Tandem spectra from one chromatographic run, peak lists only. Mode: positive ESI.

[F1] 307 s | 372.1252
{"data": [[129.0503, 26], [178.0222, 38], [221.0586, 75], [227.0601, 24], [311.0804, 24], [326.0262, 22], [327.1493, 47], [340.0699, 24], [352.1030, 51], [353.0688, 100], [354.1212, 96], [354.8217, 19], [355.0468, 31], [355.2670, 20]]}

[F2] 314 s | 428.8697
{"data": [[366.2380, 2], [382.2769, 9], [383.3282, 2], [384.2336, 5], [400.3045, 6], [409.2152, 4], [410.2650, 100], [411.2844, 36], [412.2769, 21], [413.2297, 3]]}

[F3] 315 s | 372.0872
{"data": [[185.0141, 29], [203.0244, 43], [209.0923, 100], [218.9995, 10], [325.1197, 13], [327.1378, 15], [329.0483, 11], [340.0847, 16], [342.0777, 15], [352.0784, 42], [353.1215, 51], [354.1147, 18], [354.9658, 12], [355.2060, 11]]}

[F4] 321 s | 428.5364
{"data": [[383.1982, 2], [384.1285, 3], [398.1634, 2], [409.2983, 5], [410.2853, 100], [411.2618, 24], [412.2640, 11]]}

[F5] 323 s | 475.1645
{"data": [[280.0256, 21], [401.1087, 18], [414.3016, 37], [421.1732, 17], [426.1337, 22], [437.1671, 27], [440.1524, 21], [444.2578, 21], [455.1916, 29], [456.2001, 100], [457.2671, 74], [457.9684, 24], [458.2095, 35], [459.2653, 42]]}

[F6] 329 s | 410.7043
{"data": [[150.1418, 3], [162.1177, 5], [232.2496, 3], [249.1775, 3], [283.1572, 5], [377.2497, 18], [378.2512, 9], [380.2596, 5], [391.1937, 7], [392.2482, 100], [393.2642, 27], [394.2449, 13], [395.2385, 34], [396.1893, 4]]}

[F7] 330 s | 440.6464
{"data": [[244.9851, 16], [364.0826, 10], [380.0944, 16], [381.1138, 9], [390.0637, 9], [394.0983, 10], [405.2122, 14], [408.1366, 15], [412.0985, 15], [421.2308, 39], [422.1685, 100], [423.1407, 36], [424.2386, 76], [427.1956, 10]]}

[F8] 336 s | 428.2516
{"data": [[171.0820, 10], [260.2258, 8], [265.1623, 38], [286.2427, 7], [288.2020, 19], [382.1158, 15], [390.2575, 9], [391.1507, 8], [393.2366, 8], [408.2681, 100], [409.2619, 52], [410.2757, 98], [411.2532, 44], [412.2691, 9]]}

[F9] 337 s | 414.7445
{"data": [[161.1464, 24], [213.1283, 23], [233.0083, 20], [257.0738, 21], [263.1376, 22], [303.0880, 22], [344.2913, 55], [369.9603, 21], [370.2264, 30], [384.0241, 23], [395.0740, 42], [396.1992, 100], [397.1425, 63], [398.2843, 52]]}

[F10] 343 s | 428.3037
{"data": [[241.1847, 13], [260.1838, 30], [265.0789, 19], [358.3202, 13], [380.1821, 10], [382.2644, 29], [401.3414, 10], [408.2875, 70], [409.1791, 18], [410.2755, 100], [411.2535, 38], [412.2001, 13], [413.1302, 13], [426.2749, 14]]}

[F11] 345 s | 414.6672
{"data": [[211.1891, 13], [269.2225, 11], [368.2472, 11], [382.3437, 15], [386.2860, 12], [392.2801, 16], [393.1890, 17], [394.2392, 19], [395.2291, 23], [396.3034, 71], [397.1784, 25], [410.2671, 100], [411.2664, 31], [412.2961, 93]]}

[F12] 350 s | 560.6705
{"data": [[324.8967, 2], [366.3134, 3], [367.3534, 2], [380.2930, 12], [381.4326, 2], [398.3192, 100], [399.2789, 17], [400.3577, 6]]}

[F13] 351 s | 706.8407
{"data": [[380.4203, 3], [398.3297, 100], [399.3359, 27], [560.3177, 43], [561.3608, 18], [562.3401, 3]]}

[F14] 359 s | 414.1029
{"data": [[267.1760, 3], [394.3469, 3], [397.3079, 10], [398.3268, 3], [410.3171, 34], [411.3013, 9], [412.2679, 100]]}

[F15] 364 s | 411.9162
{"data": [[136.0531, 13], [150.1326, 11], [162.1573, 11], [166.1444, 12], [206.2202, 12], [267.2776, 16], [272.1785, 12], [392.2834, 29], [393.3313, 16], [394.2775, 29], [395.2436, 19], [396.2277, 27], [397.2980, 31], [410.2937, 100]]}

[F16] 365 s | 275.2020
{"data": [[105.0788, 26], [131.0651, 23], [133.1262, 42], [135.0599, 23], [145.0895, 32], [147.0875, 40], [159.1294, 56], [161.0838, 24], [173.1136, 27], [183.0867, 28], [197.1449, 22], [229.1962, 32], [239.1640, 53], [257.1957, 100]]}

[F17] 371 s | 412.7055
{"data": [[145.0741, 9], [173.1254, 26], [206.2317, 16], [209.0836, 8], [267.1581, 42], [340.1929, 9], [380.3005, 9], [382.2611, 12], [394.2429, 20], [395.2269, 8], [396.2849, 30], [397.2650, 100], [398.2691, 19], [410.2612, 51]]}

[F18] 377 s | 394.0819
{"data": [[377.2567, 22], [378.2467, 5], [379.2400, 100], [380.2700, 26], [392.2112, 2]]}

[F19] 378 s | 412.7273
{"data": [[171.2055, 17], [173.1338, 22], [206.1401, 21], [223.0965, 22], [240.0951, 19], [267.1238, 70], [273.2091, 14], [340.0845, 16], [369.2363, 14], [382.2129, 14], [394.2481, 70], [395.2944, 40], [396.1095, 43], [397.2657, 100]]}

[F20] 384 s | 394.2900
{"data": [[150.1647, 2], [366.3227, 2], [377.2950, 28], [378.3020, 10], [379.2496, 100], [380.2720, 30], [392.2975, 4]]}

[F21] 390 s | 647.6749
{"data": [[500.2842, 12], [557.2820, 25], [558.2412, 10], [575.2617, 11], [585.2587, 15], [586.2401, 5], [601.3107, 25], [602.2183, 6], [603.2859, 100], [604.2458, 28], [611.3146, 8], [619.3246, 16], [629.2792, 85], [630.2100, 22]]}

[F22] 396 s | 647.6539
{"data": [[500.2708, 7], [557.2622, 25], [558.2832, 7], [575.4323, 5], [585.2924, 18], [586.3234, 5], [601.3459, 14], [602.3425, 7], [603.2927, 100], [604.2182, 29], [611.3479, 5], [619.2682, 14], [629.2804, 74], [630.2874, 26]]}

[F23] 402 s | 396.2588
{"data": [[129.0843, 17], [159.1508, 20], [165.0807, 22], [171.8031, 22], [172.9902, 23], [204.1671, 24], [269.0608, 23], [272.3029, 24], [352.3342, 17], [353.2718, 20], [380.3546, 27], [381.3017, 94], [382.2069, 19], [394.2457, 100]]}

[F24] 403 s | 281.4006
{"data": [[111.0777, 32], [123.1139, 11], [137.1174, 59], [141.0653, 23], [147.1207, 12], [151.1255, 11], [153.0735, 18], [155.0941, 66], [161.1384, 26], [179.0477, 64], [189.1105, 29], [207.1283, 100], [225.0984, 18], [249.1117, 43]]}

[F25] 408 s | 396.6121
{"data": [[131.0842, 19], [142.0605, 21], [147.1567, 36], [153.1760, 36], [157.1650, 23], [164.1753, 17], [166.0824, 21], [167.1915, 22], [253.1435, 49], [327.2070, 19], [335.2097, 20], [379.2594, 24], [380.2921, 100], [381.1575, 39]]}

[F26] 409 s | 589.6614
{"data": [[181.1503, 10], [209.0957, 23], [268.0980, 11], [277.1556, 5], [293.2221, 5], [294.2532, 5], [322.1597, 100], [323.1708, 18], [381.1857, 22], [382.1412, 6], [393.1888, 76], [394.1754, 15], [476.2397, 9], [571.3817, 20]]}

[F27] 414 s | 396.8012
{"data": [[126.1461, 11], [133.1189, 16], [150.0946, 14], [158.9784, 10], [161.0570, 15], [163.1898, 9], [173.1461, 14], [338.2139, 16], [339.2689, 13], [352.2532, 12], [353.2975, 33], [366.2806, 20], [381.2582, 100], [382.2352, 26]]}

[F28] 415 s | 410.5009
{"data": [[150.1037, 65], [151.1351, 27], [190.0523, 19], [227.0887, 32], [253.0979, 21], [283.2029, 20], [323.1398, 24], [378.2293, 60], [379.2518, 27], [391.2073, 40], [392.2704, 36], [393.2194, 100], [394.2095, 26], [395.2770, 20]]}

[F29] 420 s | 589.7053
{"data": [[181.0591, 10], [209.0841, 25], [268.1443, 10], [294.1584, 7], [322.1460, 100], [323.1422, 12], [365.1382, 4], [381.2379, 20], [392.7637, 4], [393.1991, 78], [394.2223, 9], [476.2583, 4], [506.1741, 4], [571.2887, 4]]}

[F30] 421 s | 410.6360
{"data": [[150.1392, 82], [151.1571, 10], [178.1878, 12], [191.1558, 5], [204.1660, 46], [205.1322, 9], [267.1740, 9], [337.2981, 6], [365.2260, 5], [378.2465, 27], [379.3238, 9], [392.2672, 76], [393.2819, 100], [394.3017, 24]]}

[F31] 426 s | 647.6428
{"data": [[500.3667, 9], [557.2953, 23], [558.3127, 8], [585.2751, 19], [601.3149, 18], [602.3033, 7], [603.2841, 100], [604.2836, 39], [605.2858, 8], [611.3143, 9], [619.2519, 11], [629.2686, 68], [630.2542, 28], [631.3022, 19]]}

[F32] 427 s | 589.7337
{"data": [[181.0970, 7], [209.1534, 12], [268.1017, 5], [294.1438, 3], [322.1605, 59], [323.1280, 8], [381.2988, 6], [382.2900, 3], [393.2062, 100], [394.1781, 5], [478.2471, 4], [506.2351, 88], [572.2549, 3], [573.2150, 2]]}

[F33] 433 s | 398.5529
{"data": [[122.1465, 32], [126.1248, 54], [132.9280, 41], [135.1155, 66], [147.1461, 100], [159.1669, 54], [160.9646, 90], [171.1046, 35], [182.9282, 32], [184.9917, 66], [251.0846, 62], [325.0343, 28], [364.0337, 44], [382.1788, 79]]}

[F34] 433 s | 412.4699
{"data": [[150.1466, 100], [151.1416, 20], [176.2020, 12], [191.1708, 21], [204.1206, 55], [209.1536, 12], [227.1269, 20], [269.1421, 7], [377.2336, 10], [380.3099, 34], [381.1700, 9], [393.1923, 10], [394.2666, 56], [395.2955, 31]]}

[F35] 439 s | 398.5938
{"data": [[171.0118, 12], [193.0427, 11], [250.1558, 16], [253.0699, 9], [322.0240, 11], [340.1202, 33], [350.1237, 33], [362.2552, 13], [365.1790, 9], [368.0800, 100], [379.1996, 17], [380.1490, 9], [381.2062, 10], [382.0880, 22]]}

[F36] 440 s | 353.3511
{"data": [[143.0189, 13], [163.0843, 7], [223.0378, 30], [235.1196, 78], [241.0217, 7], [253.0531, 8], [278.0530, 7], [289.3040, 17], [294.1780, 9], [309.2093, 8], [317.0464, 12], [335.2192, 100], [336.1323, 15], [343.3035, 10]]}

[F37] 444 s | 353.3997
{"data": [[209.2334, 3], [223.0997, 4], [235.1222, 4], [251.1839, 4], [265.0824, 2], [307.1616, 2], [333.1474, 12], [334.1750, 5], [335.1989, 100], [336.1691, 14]]}

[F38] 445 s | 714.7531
{"data": [[385.1412, 100], [386.1981, 14], [387.1512, 20], [418.1500, 33], [436.1620, 31], [454.1721, 63], [455.1592, 17], [466.1635, 46], [566.2033, 27], [584.1682, 39], [694.2891, 19], [695.2715, 38], [696.2755, 69], [697.2568, 70]]}

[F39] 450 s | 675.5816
{"data": [[528.3108, 8], [585.3177, 22], [603.3279, 7], [613.3267, 15], [629.3545, 16], [630.4513, 8], [631.3269, 100], [632.2952, 32], [633.2857, 9], [639.3077, 8], [647.3400, 14], [648.3788, 6], [657.3575, 76], [658.3395, 21]]}

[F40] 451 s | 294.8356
{"data": [[141.1379, 6], [149.1067, 7], [157.1039, 7], [163.1339, 8], [191.0749, 7], [223.1343, 7], [231.2526, 6], [239.1951, 8], [247.1651, 6], [257.1754, 11], [259.1428, 7], [275.2102, 77], [276.2244, 13], [277.1951, 100]]}

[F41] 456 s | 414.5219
{"data": [[150.1263, 93], [151.1068, 9], [161.1380, 5], [176.1485, 7], [191.1438, 17], [204.1768, 100], [205.1873, 12], [326.2626, 9], [354.2119, 5], [382.2836, 53], [383.2518, 12], [396.3047, 98], [397.3365, 46], [398.2483, 7]]}

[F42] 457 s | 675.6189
{"data": [[528.3234, 6], [585.3356, 23], [586.3188, 6], [603.3727, 6], [613.3304, 14], [614.2839, 5], [629.4096, 15], [631.3097, 100], [632.2980, 29], [633.3143, 8], [639.3513, 8], [647.3829, 12], [657.3312, 58], [658.3192, 23]]}

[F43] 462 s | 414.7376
{"data": [[150.1221, 100], [151.1309, 5], [176.1266, 6], [178.1246, 6], [191.1075, 10], [204.1466, 82], [255.1360, 8], [370.2036, 6], [384.3053, 32], [395.2615, 11], [396.2782, 21], [397.2644, 9], [398.2856, 74], [399.3326, 6]]}

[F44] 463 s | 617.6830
{"data": [[181.1658, 5], [209.1130, 17], [293.1709, 7], [294.2188, 6], [322.1347, 95], [323.1393, 23], [324.2163, 6], [393.1796, 47], [409.2634, 18], [410.2026, 7], [421.2133, 100], [422.1903, 22], [574.3423, 3], [594.8086, 4]]}

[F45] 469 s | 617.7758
{"data": [[209.1218, 13], [294.1135, 5], [322.1608, 53], [323.1340, 7], [393.2053, 12], [394.2535, 4], [409.2640, 8], [420.6620, 4], [421.2340, 100], [422.2108, 8], [506.2347, 7], [534.2573, 50], [591.3393, 5], [599.2474, 11]]}

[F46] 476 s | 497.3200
{"data": [[301.0946, 100], [302.1046, 27], [335.2343, 7], [343.0801, 8], [397.1950, 47], [425.1177, 13], [460.2122, 7], [463.3158, 8], [477.2138, 14], [478.2692, 20], [479.2206, 39], [480.2714, 29], [480.8579, 6], [481.2389, 19]]}

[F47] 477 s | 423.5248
{"data": [[281.0884, 20], [309.1805, 14], [325.2075, 21], [335.1936, 45], [336.1591, 14], [353.1815, 31], [377.2061, 13], [378.2907, 23], [387.2558, 13], [396.2616, 35], [404.2664, 25], [405.2463, 100], [406.1933, 44], [407.2494, 30]]}

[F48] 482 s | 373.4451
{"data": [[109.1428, 18], [127.1461, 39], [128.1470, 2], [133.1468, 11], [151.0696, 11], [169.0964, 31], [170.1445, 4], [187.0804, 100], [188.1444, 4], [205.1508, 11], [206.0388, 2], [337.1458, 2], [355.0197, 5], [355.2868, 3]]}

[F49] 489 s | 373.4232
{"data": [[127.1073, 39], [151.0767, 19], [169.1143, 40], [187.1098, 100], [188.1163, 7], [204.8996, 11], [231.1675, 10], [295.2092, 8], [327.1694, 15], [337.1446, 10], [354.2410, 30], [354.7725, 12], [355.2227, 33], [356.1932, 27]]}

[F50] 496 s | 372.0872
{"data": [[107.1299, 5], [127.1215, 67], [133.1195, 17], [151.1089, 39], [167.0896, 32], [167.9993, 3], [169.0851, 56], [185.0859, 78], [186.0715, 5], [187.1070, 100], [203.1085, 14], [205.1247, 13], [353.1663, 25], [354.1674, 5]]}

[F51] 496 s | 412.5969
{"data": [[209.1363, 12], [210.2046, 3], [225.0589, 5], [227.1235, 100], [228.0566, 6], [269.1680, 4], [297.1167, 39], [298.0927, 8], [299.1240, 2], [351.2204, 11], [352.2282, 3], [353.1858, 5], [354.1614, 3]]}

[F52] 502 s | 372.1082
{"data": [[121.1282, 7], [127.1627, 11], [133.1139, 7], [151.1338, 17], [167.1450, 45], [168.1736, 9], [169.1033, 12], [185.1169, 100], [186.1223, 9], [187.0838, 11], [203.0807, 20], [353.1626, 46], [354.1447, 19], [355.1051, 8]]}

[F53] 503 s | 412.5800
{"data": [[150.1507, 3], [209.0801, 9], [225.0757, 20], [227.1181, 48], [228.0810, 6], [255.1894, 4], [297.1116, 100], [298.0760, 16], [312.2471, 3], [351.2037, 4], [352.2606, 4], [393.2413, 17], [394.1204, 6], [395.2408, 7]]}

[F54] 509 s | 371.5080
{"data": [[123.1510, 3], [127.1134, 3], [133.1137, 6], [143.1181, 3], [151.1644, 8], [167.0950, 52], [169.0669, 10], [185.1089, 100], [186.0569, 10], [203.0948, 33], [336.1988, 3], [352.9031, 8], [353.1857, 28], [354.2288, 8]]}

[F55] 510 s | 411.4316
{"data": [[207.1195, 7], [209.0413, 11], [210.1378, 5], [225.0386, 16], [226.1859, 4], [227.0294, 2], [297.0753, 100], [298.0692, 17], [349.1934, 3], [392.3836, 2], [393.3345, 2]]}

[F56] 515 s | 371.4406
{"data": [[109.1435, 5], [133.0985, 10], [151.1023, 14], [166.8342, 7], [167.0775, 30], [169.0069, 9], [185.1095, 100], [203.0507, 28], [213.0970, 11], [335.2505, 5], [352.1597, 7], [352.7376, 6], [353.1412, 40], [354.0858, 5]]}

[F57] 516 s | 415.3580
{"data": [[119.0919, 100], [120.1149, 7], [127.0280, 9], [133.0592, 15], [247.0452, 5], [251.0945, 5], [259.0496, 5], [277.0472, 11], [277.9592, 3], [279.1056, 9], [295.0835, 28], [296.0450, 5], [338.1155, 3], [397.1317, 18]]}

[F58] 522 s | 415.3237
{"data": [[119.1071, 100], [120.1499, 8], [127.0497, 5], [133.0667, 20], [151.0817, 6], [247.0883, 8], [259.0429, 5], [277.0986, 16], [278.9607, 8], [295.0567, 28], [395.1253, 8], [395.3203, 5], [396.2747, 5], [397.1544, 23]]}

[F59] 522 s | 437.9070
{"data": [[165.1195, 53], [207.0935, 62], [297.0755, 17], [303.0714, 33], [315.2478, 19], [323.2018, 32], [333.1901, 17], [351.1666, 16], [367.1721, 19], [401.2025, 21], [403.2955, 34], [419.2150, 54], [420.1951, 22], [421.2338, 100]]}

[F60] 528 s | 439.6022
{"data": [[173.1154, 92], [174.0941, 14], [198.1161, 25], [199.1035, 16], [212.0826, 13], [213.1196, 17], [283.1552, 18], [323.1718, 14], [341.2206, 100], [342.2103, 33], [405.2272, 22], [421.2371, 64], [422.2713, 14], [423.2817, 35]]}

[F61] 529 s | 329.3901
{"data": [[133.0752, 22], [161.1265, 16], [198.0845, 12], [213.1570, 15], [247.0852, 17], [266.1264, 13], [282.9285, 16], [293.1162, 13], [294.2226, 16], [301.1906, 14], [310.1828, 13], [311.1749, 100], [312.2806, 31], [313.1531, 17]]}

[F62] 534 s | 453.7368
{"data": [[187.1472, 72], [188.1613, 20], [197.1088, 12], [212.1421, 29], [213.1187, 12], [225.1375, 8], [226.1415, 15], [227.1230, 16], [283.1934, 8], [297.2675, 7], [355.2192, 100], [356.1938, 25], [357.2040, 7], [435.3233, 7]]}

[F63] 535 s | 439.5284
{"data": [[161.1016, 26], [173.0674, 9], [233.1703, 10], [239.1001, 10], [275.1861, 23], [307.1190, 9], [341.2098, 17], [353.2063, 11], [403.1811, 26], [405.1363, 10], [420.2025, 16], [421.2710, 100], [422.2341, 37], [423.2719, 40]]}

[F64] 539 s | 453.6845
{"data": [[187.1274, 81], [188.1414, 26], [197.1000, 22], [212.1360, 40], [225.1374, 15], [226.0765, 28], [227.1738, 14], [355.2004, 100], [356.1989, 29], [357.2892, 11], [419.2697, 21], [434.2941, 18], [435.3017, 38], [437.1773, 25]]}

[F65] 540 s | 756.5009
{"data": [[355.1718, 7], [372.8961, 44], [373.1993, 21], [374.0567, 8], [517.2277, 14], [557.7660, 4], [558.0487, 7], [558.9294, 15], [559.3522, 37], [720.1558, 8], [720.6736, 8], [721.2822, 100], [721.7422, 6], [722.3172, 36]]}

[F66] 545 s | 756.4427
{"data": [[355.1567, 6], [372.3240, 6], [373.1311, 46], [499.1482, 6], [517.2041, 15], [541.1305, 21], [558.3306, 16], [558.8076, 16], [559.2968, 63], [560.1482, 6], [720.3693, 17], [720.8046, 13], [721.3297, 100], [722.2856, 15]]}

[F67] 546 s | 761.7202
{"data": [[371.1565, 34], [389.1695, 33], [390.2135, 8], [395.2417, 8], [413.1971, 14], [414.1938, 5], [557.2609, 43], [558.3052, 14], [575.2352, 100], [576.2560, 31], [577.2028, 5], [599.3234, 16], [600.2900, 7], [741.4321, 6]]}

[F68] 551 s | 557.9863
{"data": [[169.1163, 34], [185.1557, 15], [187.1185, 50], [337.2101, 74], [338.2496, 11], [352.9821, 11], [355.1945, 22], [371.0987, 16], [373.1137, 8], [521.2049, 30], [522.2743, 10], [539.2450, 100], [540.3131, 22], [541.2504, 13]]}

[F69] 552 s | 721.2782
{"data": [[295.1261, 44], [313.1270, 19], [337.1876, 100], [349.0600, 11], [355.2145, 49], [481.1704, 13], [499.2143, 66], [517.2004, 59], [539.2262, 32], [540.2054, 13], [541.2713, 48], [701.2620, 12], [703.3452, 30], [704.3228, 11]]}

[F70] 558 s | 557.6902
{"data": [[167.1381, 13], [169.0949, 32], [185.1318, 21], [187.1013, 39], [337.1743, 47], [353.0596, 30], [354.9507, 16], [355.1950, 22], [371.1841, 28], [521.1176, 12], [522.2508, 12], [538.1049, 8], [539.2289, 100], [540.3224, 19]]}

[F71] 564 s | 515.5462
{"data": [[151.1040, 18], [169.1215, 82], [187.0746, 63], [229.1006, 5], [311.1365, 5], [329.1988, 9], [337.1698, 100], [337.7704, 5], [338.1898, 13], [355.1480, 42], [356.0488, 7], [415.2027, 8], [497.2100, 87], [498.1963, 8]]}

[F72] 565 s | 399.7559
{"data": [[133.1222, 15], [155.1113, 46], [161.1572, 19], [167.1139, 26], [169.0719, 28], [185.1066, 73], [187.1880, 19], [195.1205, 22], [197.0855, 20], [203.0886, 15], [213.0833, 100], [215.0942, 27], [231.1641, 24], [381.1677, 92]]}

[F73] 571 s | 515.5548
{"data": [[151.1097, 19], [169.1029, 72], [170.1357, 8], [187.0936, 100], [188.1260, 11], [329.1537, 15], [336.6712, 5], [337.1872, 50], [338.1680, 7], [354.9170, 27], [355.2076, 21], [415.1557, 10], [497.2440, 63], [498.2249, 9]]}

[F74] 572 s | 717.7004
{"data": [[203.0389, 3], [369.2593, 11], [370.2326, 3], [371.1974, 34], [372.2112, 5], [379.3101, 2], [531.2410, 100], [532.2341, 28], [533.2742, 4], [555.2675, 6], [556.3096, 2], [557.2737, 25], [558.2463, 7], [657.2923, 3]]}

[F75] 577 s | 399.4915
{"data": [[127.1387, 6], [133.1010, 4], [151.1548, 12], [167.0954, 12], [169.1093, 12], [185.1339, 25], [186.0805, 5], [195.1078, 23], [203.0707, 6], [213.1346, 100], [214.1138, 9], [231.1073, 14], [381.1848, 37], [382.1985, 8]]}

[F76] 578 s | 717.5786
{"data": [[203.0547, 3], [369.1851, 5], [370.1334, 3], [371.1529, 24], [372.0586, 5], [389.1445, 2], [531.2289, 100], [532.2325, 27], [533.2440, 4], [555.3232, 9], [557.2395, 20], [558.2263, 8], [657.3000, 3], [698.3494, 3]]}

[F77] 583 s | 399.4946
{"data": [[133.1164, 7], [151.0854, 10], [167.1519, 28], [169.0859, 10], [179.1527, 10], [185.1183, 74], [195.0888, 29], [197.0545, 8], [203.0732, 17], [213.1473, 100], [214.1708, 8], [231.0674, 17], [381.1880, 68], [382.1755, 18]]}

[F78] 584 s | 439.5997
{"data": [[225.0761, 25], [227.0677, 28], [253.1199, 22], [277.1500, 100], [297.1216, 60], [321.1842, 40], [325.1241, 69], [327.1976, 25], [339.2484, 33], [383.1823, 98], [420.2620, 24], [421.2614, 100], [422.2449, 46], [423.2267, 57]]}

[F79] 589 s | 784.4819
{"data": [[372.9514, 5], [373.1729, 5], [383.2740, 4], [401.0234, 34], [517.2268, 9], [545.2173, 6], [586.2133, 6], [587.3151, 34], [588.2823, 4], [731.3331, 5], [748.1163, 4], [748.6069, 6], [749.2809, 100], [750.2457, 15]]}

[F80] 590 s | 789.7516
{"data": [[389.1348, 100], [390.1383, 17], [417.1777, 12], [423.3003, 3], [575.2315, 42], [576.2339, 10], [603.2651, 29], [604.2675, 9], [627.3500, 5], [727.4288, 7], [728.3713, 3], [729.4634, 3], [751.2271, 3], [752.3193, 4]]}

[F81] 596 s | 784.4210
{"data": [[373.1190, 10], [400.2439, 12], [401.0649, 45], [425.2434, 8], [517.2003, 10], [585.4688, 9], [586.2023, 11], [587.0491, 19], [587.2887, 26], [731.3546, 8], [747.2567, 9], [748.5474, 17], [749.2928, 100], [750.2882, 9]]}

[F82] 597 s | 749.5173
{"data": [[365.2824, 46], [382.8817, 32], [383.2998, 37], [499.2285, 74], [517.1895, 74], [518.1638, 35], [527.3126, 65], [545.2396, 47], [569.2429, 79], [586.1928, 31], [713.2732, 33], [730.1649, 38], [731.3761, 100], [732.2896, 53]]}

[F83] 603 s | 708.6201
{"data": [[233.1523, 3], [277.2169, 13], [278.2366, 3], [299.0984, 7], [321.1848, 9], [353.0947, 4], [394.2983, 7], [408.4521, 3], [579.1240, 6], [580.2772, 3], [603.2835, 4], [647.3129, 9], [691.3502, 100], [692.2991, 29]]}

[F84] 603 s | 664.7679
{"data": [[221.0737, 4], [235.0558, 3], [277.1725, 15], [299.1414, 3], [309.1686, 5], [321.1193, 5], [353.0402, 3], [403.2194, 4], [515.1829, 3], [535.2036, 16], [536.1866, 5], [603.2393, 5], [647.3104, 100], [648.3094, 29]]}

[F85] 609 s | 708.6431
{"data": [[295.1361, 20], [394.3195, 42], [395.3109, 28], [396.3128, 83], [397.3244, 23], [501.2046, 28], [502.2094, 75], [525.3069, 25], [526.2911, 71], [578.4246, 31], [688.2418, 29], [691.3810, 100], [692.3751, 20], [706.5169, 41]]}

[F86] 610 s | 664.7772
{"data": [[277.1799, 11], [321.1877, 5], [351.1516, 15], [353.2282, 10], [535.1857, 9], [551.1860, 9], [552.2639, 6], [606.0851, 5], [607.3534, 13], [608.3229, 9], [645.3414, 7], [646.3875, 9], [647.3353, 100], [648.3196, 33]]}

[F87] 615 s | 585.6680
{"data": [[169.1252, 16], [185.0999, 20], [187.0332, 15], [197.1163, 12], [215.1392, 18], [365.1823, 37], [380.9908, 20], [383.0872, 14], [399.2159, 16], [549.2726, 39], [566.2316, 23], [567.2996, 100], [568.2926, 28], [569.2500, 14]]}

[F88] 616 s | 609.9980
{"data": [[285.2062, 26], [397.2612, 24], [475.7998, 33], [496.3383, 55], [510.2883, 46], [526.3175, 21], [544.2994, 24], [544.7762, 26], [546.3147, 24], [553.3180, 95], [553.7838, 100], [554.2892, 36], [600.8264, 56], [601.3077, 28]]}

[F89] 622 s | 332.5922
{"data": [[240.2429, 100], [241.2506, 16], [243.0661, 6], [312.7023, 2], [313.1705, 12], [314.2141, 3]]}

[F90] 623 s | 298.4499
{"data": [[180.0653, 31], [185.8896, 17], [197.2407, 11], [201.1782, 15], [232.2405, 11], [243.1772, 13], [245.2383, 12], [260.1989, 11], [269.1387, 11], [278.2086, 100], [279.2302, 60], [280.1118, 53], [281.1028, 15], [282.1571, 24]]}

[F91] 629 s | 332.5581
{"data": [[107.1301, 2], [189.2092, 2], [215.2047, 3], [240.2651, 100], [241.2995, 16], [243.0674, 5], [271.1439, 5], [295.2375, 3], [299.1943, 4], [313.2413, 20], [314.1614, 4], [315.1425, 4]]}

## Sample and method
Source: Fungi
Instrument: amaZon X
Study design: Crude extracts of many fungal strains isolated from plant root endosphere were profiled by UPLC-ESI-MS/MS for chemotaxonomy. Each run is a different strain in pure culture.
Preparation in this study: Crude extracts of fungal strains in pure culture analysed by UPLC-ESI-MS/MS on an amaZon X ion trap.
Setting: root endosphere isolate
Method: UPLC-ESI-MS/MS, amaZon X
Material: crude extract of pure fungal culture
Project: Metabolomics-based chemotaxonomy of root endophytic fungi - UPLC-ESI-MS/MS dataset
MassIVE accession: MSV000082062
